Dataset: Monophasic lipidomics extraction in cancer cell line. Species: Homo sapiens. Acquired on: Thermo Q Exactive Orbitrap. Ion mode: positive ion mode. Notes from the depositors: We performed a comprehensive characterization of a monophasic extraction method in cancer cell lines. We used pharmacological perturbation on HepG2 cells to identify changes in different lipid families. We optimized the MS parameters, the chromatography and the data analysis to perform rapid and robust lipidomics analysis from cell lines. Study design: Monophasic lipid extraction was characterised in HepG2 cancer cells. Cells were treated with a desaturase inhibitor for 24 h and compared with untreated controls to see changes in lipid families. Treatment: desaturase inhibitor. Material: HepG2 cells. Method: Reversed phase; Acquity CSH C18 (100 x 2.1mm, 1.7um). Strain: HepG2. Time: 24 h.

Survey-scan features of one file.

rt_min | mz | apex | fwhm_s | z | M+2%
7.15 | 854.491 | 5.0e5 | 8 | 1 | -
7.15 | 637.518 | 3.5e5 | 5 | 1 | -
7.15 | 897.540 | 2.4e5 | 8 | 1 | -
7.15 | 880.634 | 2.2e5 | 4 | - | -
7.17 | 703.575 | 1.3e6 | 17 | 1 | 21
7.17 | 850.249 | 7.3e5 | 5 | 1 | 76
7.17 | 1040.671 | 7.1e5 | 5 | 1 | -
7.17 | 704.574 | 6.3e5 | 13 | 1 | -
7.17 | 769.500 | 3.9e5 | 7 | 1 | -
7.19 | 802.534 | 3.6e6 | 4 | 1 | -
7.19 | 662.475 | 1.7e6 | 5 | - | -
7.19 | 900.511 | 1.2e6 | 5 | 1 | 13
7.19 | 922.494 | 5.2e5 | 5 | - | -
7.19 | 1062.653 | 3.9e5 | 5 | 1 | -
7.19 | 824.590 | 3.4e5 | 4 | - | -
7.19 | 893.615 | 2.6e5 | 4 | 1 | -
7.19 | 1112.435 | 2.5e5 | 3 | 1 | -
7.19 | 867.656 | 2.4e5 | 4 | 1 | -
7.20 | 818.568 | 4.9e6 | 7 | 1 | 15
7.20 | 715.575 | 2.4e6 | 6 | 1 | 12
7.20 | 575.503 | 2.3e6 | 5 | - | -
7.20 | 837.545 | 8.4e5 | 8 | 1 | -
7.20 | 688.526 | 4.7e5 | 6 | 1 | -
7.20 | 702.552 | 4.0e5 | 5 | - | -
7.20 | 859.525 | 3.8e5 | 5 | - | -
7.20 | 684.542 | 2.3e5 | 3 | - | -
7.20 | 650.474 | 2.2e5 | 6 | - | -
7.20 | 577.510 | 2.2e5 | 4 | - | -
7.21 | 788.521 | 4.1e6 | 6 | 1 | 15
7.21 | 664.527 | 1.8e6 | 5 | 1 | 10
7.21 | 762.564 | 4.3e5 | 6 | 1 | -
7.21 | 731.609 | 3.9e5 | 5 | - | -
7.21 | 341.305 | 2.7e5 | 4 | - | -
7.22 | 840.574 | 1.9e6 | 5 | 1 | 19
7.22 | 613.519 | 9.2e5 | 6 | 1 | 15
7.22 | 845.530 | 8.8e5 | 5 | 1 | -
7.22 | 910.654 | 5.7e5 | 4 | 1 | -
7.22 | 873.546 | 5.5e5 | 6 | 1 | 18
7.22 | 880.445 | 4.8e5 | 4 | 1 | -
7.22 | 300.145 | 2.7e5 | 393 | - | -
7.22 | 740.546 | 2.7e5 | 4 | - | -
7.22 | 745.501 | 2.5e5 | 3 | 1 | -
7.22 | 924.434 | 2.5e5 | 6 | - | -
7.22 | 917.510 | 2.3e5 | 5 | 1 | -
7.22 | 776.459 | 2.0e5 | 5 | 1 | -
7.23 | 890.574 | 3.1e6 | 6 | 1 | 15
7.23 | 895.528 | 1.1e6 | 6 | 1 | -
7.23 | 723.520 | 2.0e5 | 3 | - | -
7.24 | 782.495 | 1.8e6 | 8 | 1 | -
7.24 | 804.474 | 5.2e5 | 7 | 1 | -
7.24 | 748.511 | 4.4e5 | 8 | - | -
7.24 | 741.551 | 3.3e5 | 4 | - | -
7.26 | 583.578 | 2.9e5 | 5 | 1 | -
7.26 | 902.456 | 1.9e5 | 9 | - | -
7.27 | 838.495 | 9.5e5 | 5 | - | -
7.27 | 496.472 | 6.3e5 | 6 | 1 | -
7.27 | 478.461 | 4.6e5 | 5 | 1 | -
7.27 | 720.493 | 2.0e5 | 3 | - | -
7.28 | 860.476 | 3.2e5 | 8 | 1 | -
7.30 | 1197.747 | 4.1e6 | 4 | 1 | 9
7.30 | 883.530 | 4.0e6 | 9 | 1 | -
7.30 | 601.519 | 3.5e6 | 10 | 1 | 12
7.30 | 861.548 | 2.5e6 | 9 | 1 | -
7.30 | 748.548 | 2.1e6 | 4 | 1 | -
7.30 | 903.578 | 2.1e6 | 8 | - | -
7.30 | 756.496 | 8.6e5 | 8 | 1 | -
7.30 | 828.550 | 8.0e5 | 8 | 1 | -
7.30 | 905.513 | 7.0e5 | 9 | 1 | -
7.30 | 690.499 | 6.4e5 | 7 | 1 | -
7.30 | 760.565 | 5.0e5 | 7 | - | -
7.30 | 776.584 | 4.1e5 | 4 | 1 | -
7.30 | 1003.486 | 3.8e5 | 7 | 1 | -
7.30 | 845.584 | 3.7e5 | 5 | 1 | -
7.30 | 756.461 | 2.9e5 | 5 | 1 | -
7.30 | 794.503 | 2.3e5 | 8 | - | -
7.30 | 1095.451 | 2.1e5 | 5 | - | -
7.30 | 907.530 | 1.3e6 | 8 | 1 | -
7.30 | 772.514 | 1.3e6 | 6 | 1 | 12
7.30 | 876.513 | 9.0e5 | 8 | 1 | -
7.30 | 844.509 | 8.9e5 | 6 | 1 | 26
7.30 | 899.502 | 5.6e5 | 9 | - | -
7.30 | 674.555 | 3.9e5 | 4 | 1 | -
7.30 | 711.479 | 3.2e5 | 5 | - | -
7.30 | 1025.473 | 3.1e5 | 9 | 1 | 43
7.30 | 898.493 | 2.8e5 | 8 | - | -
7.33 | 676.490 | 3.3e5 | 7 | 1 | -
7.33 | 866.489 | 2.2e5 | 6 | 1 | -
7.33 | 381.283 | 1.9e5 | 169 | - | -
7.34 | 750.508 | 2.7e6 | 5 | 1 | -
7.34 | 766.559 | 2.0e6 | 7 | 1 | -
7.34 | 771.514 | 1.2e6 | 7 | - | -
7.34 | 836.635 | 8.9e5 | 5 | 1 | 16
7.34 | 749.529 | 6.6e5 | 7 | - | -
7.34 | 313.273 | 6.0e5 | 7 | 1 | -
7.34 | 700.490 | 4.0e5 | 6 | 1 | -
7.34 | 850.649 | 2.6e5 | 6 | 1 | -
7.35 | 852.558 | 1.5e6 | 4 | 1 | -
7.35 | 857.514 | 7.6e5 | 4 | - | -
7.36 | 691.548 | 4.7e5 | 6 | 1 | -
7.37 | 367.267 | 5.1e5 | 173 | - | -
7.37 | 848.544 | 5.0e5 | 8 | - | -
7.37 | 755.543 | 4.7e5 | 8 | - | -
7.37 | 954.604 | 3.8e5 | 7 | 1 | -
7.37 | 871.533 | 2.7e5 | 12 | - | -
7.39 | 890.574 | 3.3e6 | 5 | 1 | 15
7.39 | 928.590 | 2.1e6 | 7 | 1 | 23
7.39 | 860.608 | 1.3e6 | 13 | 1 | -
7.39 | 895.529 | 1.2e6 | 5 | 1 | 16
7.39 | 613.519 | 1.1e6 | 4 | 1 | -
7.39 | 933.546 | 7.9e5 | 6 | 1 | 16
7.39 | 736.489 | 7.4e5 | 7 | 1 | -
7.39 | 873.547 | 6.9e5 | 4 | 1 | 15
7.39 | 1020.558 | 6.2e5 | 5 | 1 | -
7.39 | 536.504 | 5.7e5 | 5 | - | -
7.39 | 651.533 | 5.4e5 | 6 | 1 | -
7.39 | 805.552 | 5.1e5 | 9 | - | -
7.39 | 931.527 | 4.2e5 | 10 | 1 | -
7.39 | 554.515 | 2.5e5 | 5 | - | -
7.41 | 909.545 | 2.3e6 | 12 | 1 | 26
7.41 | 832.512 | 1.2e6 | 7 | 1 | -
7.41 | 1024.677 | 6.6e5 | 4 | 1 | -
7.41 | 1046.659 | 4.0e5 | 4 | 1 | -
7.41 | 854.493 | 3.4e5 | 6 | 1 | -
7.41 | 786.577 | 2.6e5 | 6 | - | -
7.41 | 740.555 | 2.0e5 | 4 | - | -
7.42 | 725.557 | 8.0e5 | 6 | - | -
7.42 | 839.502 | 4.0e5 | 5 | 1 | -
7.42 | 778.595 | 2.8e5 | 4 | - | -
7.42 | 636.496 | 2.7e5 | 5 | - | -
7.42 | 1098.384 | 2.0e5 | 5 | - | -
7.43 | 760.487 | 4.2e6 | 4 | 1 | 11
7.43 | 734.532 | 1.4e6 | 4 | 1 | -
7.43 | 862.653 | 9.2e5 | 7 | 1 | 21
7.43 | 676.528 | 5.4e5 | 5 | 1 | -
7.43 | 776.465 | 5.1e5 | 4 | 1 | -
7.43 | 597.488 | 4.6e5 | 4 | 1 | -
7.43 | 825.609 | 4.4e5 | 4 | - | -
7.43 | 876.665 | 4.1e5 | 7 | 1 | -
7.43 | 972.409 | 3.2e5 | 4 | - | -
7.43 | 782.469 | 3.1e5 | 5 | - | -
7.43 | 925.516 | 3.1e5 | 9 | - | -
7.43 | 908.612 | 2.5e5 | 6 | 1 | -
7.43 | 1092.367 | 2.3e5 | 4 | - | -
7.43 | 831.600 | 2.3e5 | 4 | - | -
7.45 | 776.521 | 3.5e6 | 8 | - | -
7.45 | 882.600 | 1.8e6 | 6 | 1 | 14
7.45 | 880.446 | 1.1e6 | 5 | 1 | -
7.45 | 714.540 | 3.8e5 | 10 | 1 | -
7.45 | 1070.386 | 2.7e5 | 4 | - | -
7.45 | 813.503 | 2.5e5 | 9 | - | -
7.45 | 921.547 | 2.2e5 | 8 | 1 | -
7.45 | 819.513 | 2.1e5 | 7 | - | -
7.47 | 808.511 | 1.4e6 | 7 | - | -
7.47 | 928.633 | 3.8e5 | 5 | 1 | -
7.47 | 1030.573 | 3.5e5 | 4 | 1 | -
7.47 | 773.658 | 2.2e5 | 4 | 1 | -
7.47 | 1008.592 | 2.1e5 | 4 | - | -
7.47 | 814.603 | 2.1e5 | 3 | - | -
7.48 | 779.539 | 1.2e6 | 6 | - | -
7.48 | 830.489 | 3.8e5 | 5 | 1 | -
7.48 | 898.495 | 2.8e5 | 4 | - | -
7.48 | 869.614 | 2.2e5 | 7 | 1 | -
7.48 | 843.654 | 1.9e5 | 5 | - | -
7.49 | 627.534 | 2.7e6 | 11 | - | -
7.49 | 686.557 | 2.5e6 | 6 | - | -
7.49 | 726.507 | 2.4e6 | 7 | - | -
7.49 | 887.564 | 2.3e6 | 10 | 1 | 19
7.49 | 906.650 | 2.3e6 | 5 | 1 | 18
7.49 | 777.525 | 1.8e6 | 9 | - | -
7.49 | 876.513 | 8.9e5 | 5 | 1 | -
7.49 | 850.499 | 5.1e5 | 4 | - | -
7.49 | 728.519 | 5.0e5 | 6 | - | -
7.49 | 888.640 | 3.2e5 | 4 | - | -
7.49 | 688.559 | 3.0e5 | 4 | - | -
7.50 | 748.512 | 5.0e6 | 4 | 1 | 8
7.50 | 1181.752 | 3.7e6 | 4 | 1 | -
7.50 | 339.289 | 3.6e6 | 10 | 1 | -
7.50 | 760.514 | 3.3e6 | 5 | 1 | -
7.50 | 775.548 | 3.3e6 | 4 | 1 | -
7.50 | 797.529 | 2.9e6 | 11 | - | -
7.50 | 689.496 | 2.2e6 | 4 | 1 | -
7.50 | 690.543 | 1.5e6 | 4 | 1 | -
7.50 | 866.576 | 1.2e6 | 6 | 1 | 10
7.50 | 800.582 | 1.1e6 | 4 | - | -
7.50 | 916.588 | 1.1e6 | 9 | 1 | -
7.50 | 815.542 | 7.7e5 | 3 | - | -
7.50 | 809.514 | 7.4e5 | 6 | - | -
7.50 | 864.508 | 4.7e5 | 4 | - | -
7.50 | 563.504 | 4.4e5 | 3 | - | -
7.50 | 902.527 | 3.6e5 | 11 | - | -
7.50 | 386.378 | 2.9e5 | 8 | - | -
7.50 | 740.565 | 2.3e5 | 3 | - | -
7.52 | 676.490 | 2.9e6 | 4 | 1 | -
7.52 | 367.336 | 1.3e6 | 5 | - | -
7.52 | 623.505 | 9.4e5 | 4 | - | -
7.52 | 906.460 | 8.7e5 | 4 | - | -
7.52 | 844.582 | 7.7e5 | 10 | - | -
7.52 | 589.520 | 7.3e5 | 6 | 1 | -
7.52 | 834.525 | 6.4e5 | 6 | - | -
7.52 | 774.563 | 4.6e5 | 12 | - | -
7.52 | 716.558 | 4.4e5 | 10 | - | -
7.54 | 798.528 | 3.4e6 | 8 | 1 | -
7.54 | 702.546 | 5.9e5 | 8 | - | -
7.54 | 440.766 | 4.8e5 | 3 | - | -
7.56 | 823.533 | 3.8e6 | 6 | 1 | -
7.56 | 750.565 | 3.1e6 | 17 | 1 | 19
7.56 | 276.581 | 1.0e6 | 7 | - | -
7.56 | 771.536 | 5.8e5 | 4 | - | -
7.56 | 429.373 | 5.0e5 | 5 | - | -
7.56 | 275.352 | 4.7e5 | 5 | - | -
7.57 | 703.075 | 2.3e6 | 6 | - | -
7.57 | 685.568 | 7.3e5 | 7 | - | -
7.58 | 828.548 | 5.4e6 | 5 | 1 | -
7.58 | 908.607 | 9.6e5 | 8 | - | -
7.58 | 850.597 | 8.7e5 | 5 | - | -
7.60 | 883.526 | 4.3e6 | 6 | 1 | -
7.60 | 726.509 | 3.6e6 | 6 | 1 | -
7.60 | 933.549 | 3.5e6 | 6 | 1 | -
7.60 | 778.535 | 2.9e6 | 6 | 1 | -
7.60 | 520.510 | 2.2e6 | 6 | 1 | -
7.60 | 757.485 | 1.3e6 | 7 | - | -
7.60 | 773.577 | 9.1e5 | 17 | - | -
7.60 | 825.543 | 8.0e5 | 14 | - | -
7.60 | 385.345 | 2.2e5 | 6 | - | -
7.62 | 721.581 | 3.5e6 | 4 | 1 | -
7.62 | 818.589 | 1.5e6 | 6 | - | -
7.64 | 707.592 | 5.1e6 | 5 | - | -
7.64 | 706.035 | 2.7e6 | 7 | - | -
7.64 | 844.607 | 1.6e6 | 4 | - | -
7.65 | 707.028 | 4.4e6 | 6 | - | -
7.65 | 702.510 | 3.1e6 | 6 | - | -
7.65 | 744.493 | 2.3e6 | 5 | 1 | -
7.65 | 717.531 | 2.3e6 | 4 | - | -
7.65 | 793.647 | 2.2e6 | 5 | 1 | -
7.65 | 272.977 | 1.4e6 | 6 | - | -
7.65 | 808.660 | 1.1e6 | 5 | - | -
7.65 | 884.604 | 8.8e5 | 7 | - | -
7.65 | 551.502 | 8.8e5 | 4 | 1 | -
7.65 | 271.779 | 5.6e5 | 4 | - | -
7.67 | 826.494 | 5.0e6 | 5 | 1 | -
7.67 | 814.539 | 2.3e6 | 5 | - | -
7.67 | 866.574 | 2.3e6 | 3 | 1 | -
7.67 | 819.591 | 1.6e6 | 7 | - | -
7.69 | 909.545 | 5.7e6 | 5 | 1 | -
7.69 | 804.553 | 1.6e6 | 7 | - | -
7.69 | 747.560 | 7.9e5 | 5 | - | -
7.69 | 523.473 | 5.1e5 | 6 | - | -
7.71 | 366.264 | 9.5e5 | 4 | - | -
7.72 | 698.558 | 4.4e6 | 4 | - | -
7.72 | 678.545 | 1.1e6 | 6 | - | -
7.74 | 774.526 | 2.3e6 | 7 | - | -
7.74 | 853.512 | 1.4e6 | 9 | - | -
7.74 | 733.021 | 1.2e6 | 5 | - | -
7.76 | 651.536 | 5.1e6 | 6 | 1 | -
7.76 | 819.663 | 2.3e6 | 7 | 1 | -
7.76 | 638.474 | 1.7e6 | 16 | - | -
7.76 | 845.614 | 1.6e6 | 6 | - | -
7.76 | 863.679 | 1.3e6 | 6 | 1 | -
7.76 | 243.973 | 1.2e6 | 7 | - | -
7.76 | 833.670 | 1.2e6 | 10 | - | -
7.78 | 732.048 | 4.2e6 | 8 | - | -
7.78 | 244.938 | 2.7e6 | 7 | - | -
7.78 | 743.547 | 1.8e6 | 6 | 2 | -
7.78 | 880.631 | 1.6e6 | 5 | - | -
7.78 | 1109.819 | 1.2e6 | 5 | - | -
7.78 | 651.505 | 9.3e5 | 5 | - | -
7.79 | 770.511 | 3.4e6 | 7 | - | -
7.79 | 852.513 | 3.2e6 | 9 | - | -
7.79 | 689.493 | 1.0e6 | 5 | - | -
7.79 | 244.945 | 8.6e5 | 5 | - | -
7.81 | 862.560 | 5.7e6 | 6 | - | -
7.81 | 510.489 | 3.1e6 | 5 | - | -
7.81 | 492.477 | 2.5e6 | 4 | - | -
7.83 | 892.593 | 4.1e6 | 10 | 1 | -
7.83 | 536.166 | 1.9e6 | 4 | - | -
7.84 | 623.502 | 2.9e6 | 5 | - | -
7.84 | 804.548 | 2.7e6 | 5 | 1 | -
7.84 | 615.534 | 1.2e6 | 5 | - | -
7.86 | 909.546 | 4.5e6 | 5 | 1 | -
7.86 | 850.559 | 3.6e6 | 5 | 1 | -
7.86 | 759.130 | 1.6e6 | 7 | 1 | -
7.86 | 814.549 | 1.0e6 | 4 | - | -
7.88 | 759.500 | 4.7e6 | 4 | - | -
7.88 | 759.515 | 4.7e6 | 4 | - | -
7.88 | 759.664 | 1.6e6 | 5 | - | -
7.88 | 605.541 | 9.3e5 | 11 | - | -
7.88 | 759.032 | 8.2e5 | 4 | - | -
7.90 | 918.603 | 3.2e6 | 7 | 1 | -
7.90 | 728.526 | 3.0e6 | 7 | 1 | -
7.90 | 913.577 | 3.0e6 | 4 | - | -
7.90 | 653.549 | 2.7e6 | 4 | 1 | -
7.90 | 830.567 | 1.6e6 | 7 | - | -
7.92 | 852.514 | 2.7e6 | 7 | - | -
7.92 | 743.544 | 2.1e6 | 3 | 2 | -
7.92 | 649.522 | 1.8e6 | 7 | 1 | -
7.92 | 732.717 | 1.1e6 | 7 | - | -
7.93 | 732.034 | 5.3e6 | 5 | - | -
7.93 | 734.628 | 3.1e6 | 11 | - | -
7.93 | 748.550 | 2.1e6 | 5 | - | -
7.93 | 842.573 | 1.1e6 | 7 | - | -
7.95 | 732.699 | 2.1e6 | 6 | - | -
7.95 | 640.588 | 1.0e6 | 5 | - | -
7.97 | 536.503 | 1.9e6 | 4 | - | -
7.97 | 727.575 | 1.4e6 | 4 | - | -
7.97 | 518.493 | 1.1e6 | 4 | - | -
7.99 | 682.561 | 5.6e6 | 5 | 1 | -
7.99 | 520.508 | 1.7e6 | 4 | - | -
7.99 | 771.510 | 1.6e6 | 6 | - | -
7.99 | 800.541 | 1.4e6 | 10 | - | -
7.99 | 757.055 | 1.1e6 | 8 | - | -
7.99 | 538.520 | 9.2e5 | 4 | - | -
7.99 | 751.538 | 8.4e5 | 5 | - | -
8.00 | 864.641 | 3.4e6 | 5 | 1 | -
8.00 | 796.523 | 2.0e6 | 9 | 1 | -
8.00 | 765.581 | 6.1e5 | 4 | - | -
8.02 | 834.523 | 3.4e6 | 5 | 1 | -
8.02 | 878.529 | 2.7e6 | 6 | 1 | -
8.02 | 770.058 | 1.2e6 | 6 | - | -
8.02 | 859.686 | 1.1e6 | 5 | - | -
8.02 | 871.630 | 8.8e5 | 6 | - | -
8.02 | 869.592 | 5.6e5 | 5 | - | -
8.02 | 591.534 | 5.0e5 | 5 | - | -
8.02 | 398.762 | 2.8e5 | 7 | - | -
8.04 | 549.488 | 2.7e6 | 6 | 1 | -
8.04 | 845.673 | 1.6e6 | 7 | 1 | -
8.04 | 816.589 | 1.4e6 | 6 | - | -
8.04 | 889.703 | 1.2e6 | 10 | 1 | -
8.04 | 802.606 | 1.1e6 | 12 | - | -
8.04 | 631.556 | 7.4e5 | 6 | - | -
8.06 | 712.488 | 2.1e6 | 4 | 1 | -
8.06 | 758.356 | 9.4e5 | 6 | - | -
8.06 | 911.566 | 7.0e5 | 5 | - | -
8.07 | 860.540 | 1.6e6 | 5 | - | -
8.07 | 599.473 | 6.3e5 | 6 | - | -
8.09 | 827.629 | 1.7e6 | 5 | - | -
8.09 | 828.629 | 1.7e6 | 3 | - | -
8.09 | 785.003 | 7.5e5 | 6 | - | -
8.09 | 842.645 | 6.2e5 | 4 | - | -
8.11 | 784.525 | 5.7e6 | 14 | - | -
8.11 | 599.503 | 5.0e6 | 5 | 1 | -
8.11 | 690.541 | 3.9e6 | 4 | 1 | -
8.11 | 846.602 | 3.3e6 | 7 | 1 | -
8.11 | 784.486 | 2.4e6 | 4 | - | -
8.11 | 826.554 | 1.2e6 | 6 | - | -
8.13 | 778.593 | 3.1e6 | 5 | 1 | -
8.13 | 575.504 | 2.7e6 | 6 | 1 | -
8.13 | 732.500 | 2.2e6 | 5 | - | -
8.13 | 918.607 | 1.8e6 | 10 | - | -
8.13 | 732.467 | 1.2e6 | 4 | - | -
8.13 | 575.480 | 1.1e6 | 4 | - | -
8.13 | 749.615 | 7.2e5 | 5 | - | -
8.13 | 313.273 | 2.4e5 | 6 | - | -
8.15 | 885.544 | 1.6e6 | 6 | 1 | -
8.15 | 792.586 | 1.4e6 | 5 | - | -
8.15 | 733.625 | 1.2e6 | 4 | - | -
8.15 | 641.550 | 4.2e5 | 9 | - | -
8.16 | 816.551 | 2.7e6 | 14 | 1 | -
8.18 | 625.519 | 4.0e6 | 6 | 1 | -
8.18 | 868.592 | 3.0e6 | 10 | - | -
8.18 | 512.504 | 3.0e6 | 5 | 1 | -
8.18 | 956.619 | 2.7e6 | 5 | 1 | -
8.18 | 853.640 | 2.2e6 | 6 | 1 | -
8.18 | 867.654 | 1.2e6 | 5 | - | -
8.18 | 775.634 | 9.0e5 | 5 | - | -
8.20 | 818.605 | 1.6e6 | 5 | 1 | -
8.20 | 712.489 | 1.2e6 | 5 | - | -
8.20 | 591.535 | 1.0e6 | 10 | - | -
8.20 | 804.487 | 7.8e5 | 5 | - | -
8.20 | 830.562 | 4.9e5 | 7 | - | -
8.23 | 692.557 | 3.7e6 | 6 | 1 | -
8.23 | 653.552 | 3.3e6 | 4 | 1 | -
8.23 | 678.507 | 3.1e6 | 6 | 1 | -
8.23 | 913.582 | 2.8e6 | 4 | 1 | -
8.23 | 631.557 | 1.7e6 | 10 | - | -
8.23 | 785.163 | 1.5e6 | 11 | - | -
8.23 | 869.591 | 1.5e6 | 9 | - | -
8.23 | 822.535 | 1.0e6 | 9 | - | -
8.23 | 871.687 | 7.9e5 | 17 | - | -
8.25 | 785.527 | 3.4e6 | 10 | - | -
8.25 | 794.591 | 2.7e6 | 7 | 1 | -
8.25 | 785.648 | 2.5e6 | 13 | - | -
8.25 | 743.610 | 2.3e6 | 7 | 1 | -
8.25 | 747.108 | 1.6e6 | 7 | - | -
8.25 | 904.540 | 1.5e6 | 11 | 1 | -
8.25 | 784.020 | 1.3e6 | 10 | - | -
8.25 | 886.629 | 1.2e6 | 6 | - | -
8.25 | 341.305 | 8.4e5 | 10 | - | -
8.25 | 777.072 | 8.3e5 | 5 | 2 | -
8.25 | 915.713 | 7.0e5 | 14 | - | -
8.25 | 897.639 | 6.7e5 | 7 | - | -
8.25 | 877.698 | 6.5e5 | 5 | - | -
8.27 | 748.528 | 3.1e6 | 5 | 1 | -
8.27 | 866.531 | 2.3e6 | 5 | 1 | -
8.27 | 746.041 | 1.7e6 | 9 | - | -
8.27 | 851.561 | 1.4e6 | 10 | - | -
8.27 | 833.675 | 1.1e6 | 7 | - | -
8.27 | 850.554 | 1.1e6 | 9 | - | -
8.27 | 576.505 | 9.3e5 | 6 | - | -
8.27 | 856.582 | 8.7e5 | 10 | - | -
8.27 | 339.289 | 5.7e5 | 10 | - | -
